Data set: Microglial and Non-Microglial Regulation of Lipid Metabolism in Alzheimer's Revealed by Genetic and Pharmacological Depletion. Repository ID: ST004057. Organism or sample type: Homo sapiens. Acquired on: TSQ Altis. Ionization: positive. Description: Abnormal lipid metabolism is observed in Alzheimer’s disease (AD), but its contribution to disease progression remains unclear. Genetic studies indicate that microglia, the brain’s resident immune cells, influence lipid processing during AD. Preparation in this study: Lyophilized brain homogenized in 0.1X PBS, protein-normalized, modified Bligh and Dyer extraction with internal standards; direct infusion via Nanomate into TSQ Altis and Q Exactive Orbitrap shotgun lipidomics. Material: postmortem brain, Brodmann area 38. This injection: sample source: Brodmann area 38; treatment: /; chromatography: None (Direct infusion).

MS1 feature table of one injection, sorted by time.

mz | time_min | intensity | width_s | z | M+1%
970.2 | 0.07 | 1.4e5 | 7 | - | -
661.9 | 0.10 | 2.6e5 | 6 | - | -
710.0 | 0.13 | 2.2e5 | 6 | - | -
847.9 | 0.13 | 1.8e5 | 6 | - | -
981.9 | 0.13 | 1.6e5 | 6 | - | -
554.6 | 0.18 | 2.4e5 | 8 | - | -
909.9 | 0.20 | 2.3e5 | 7 | - | -
914.1 | 0.20 | 1.9e5 | 7 | - | -
985.5 | 0.20 | 1.6e5 | 13 | - | -
999.0 | 0.20 | 1.4e5 | 8 | - | -
541.6 | 0.22 | 1.6e5 | 13 | - | -
895.3 | 0.23 | 2.2e5 | 7 | - | -
961.9 | 0.23 | 1.8e5 | 9 | - | -
978.1 | 0.23 | 1.3e5 | 6 | - | -
586.8 | 0.25 | 2.7e5 | 10 | - | -
527.9 | 0.25 | 2.3e5 | 16 | - | -
514.7 | 0.25 | 2.1e5 | 16 | - | -
858.0 | 0.25 | 2.0e5 | 7 | - | -
540.6 | 0.25 | 1.8e5 | 7 | - | -
907.1 | 0.25 | 1.7e5 | 10 | - | -
972.1 | 0.27 | 2.9e5 | 10 | - | -
568.4 | 0.27 | 2.8e5 | 7 | - | -
743.9 | 0.27 | 2.5e5 | 8 | - | -
615.1 | 0.27 | 2.4e5 | 8 | - | -
588.0 | 0.27 | 2.2e5 | 17 | - | -
964.4 | 0.27 | 1.7e5 | 14 | - | -
874.1 | 0.27 | 1.5e5 | 15 | - | -
905.9 | 0.27 | 1.2e5 | 8 | - | -
940.4 | 0.28 | 2.5e5 | 14 | - | -
667.9 | 0.28 | 2.4e5 | 16 | - | -
881.9 | 0.28 | 2.3e5 | 11 | - | -
974.0 | 0.28 | 1.8e5 | 15 | - | -
530.7 | 0.28 | 1.8e5 | 17 | - | -
986.8 | 0.28 | 1.8e5 | 13 | - | -
979.1 | 0.28 | 1.5e5 | 11 | - | -
566.9 | 0.30 | 2.8e5 | 6 | - | -
584.7 | 0.30 | 2.6e5 | 12 | - | -
920.3 | 0.30 | 2.5e5 | 19 | - | -
988.1 | 0.30 | 2.3e5 | 14 | 1 | 82
998.4 | 0.30 | 2.3e5 | 23 | - | -
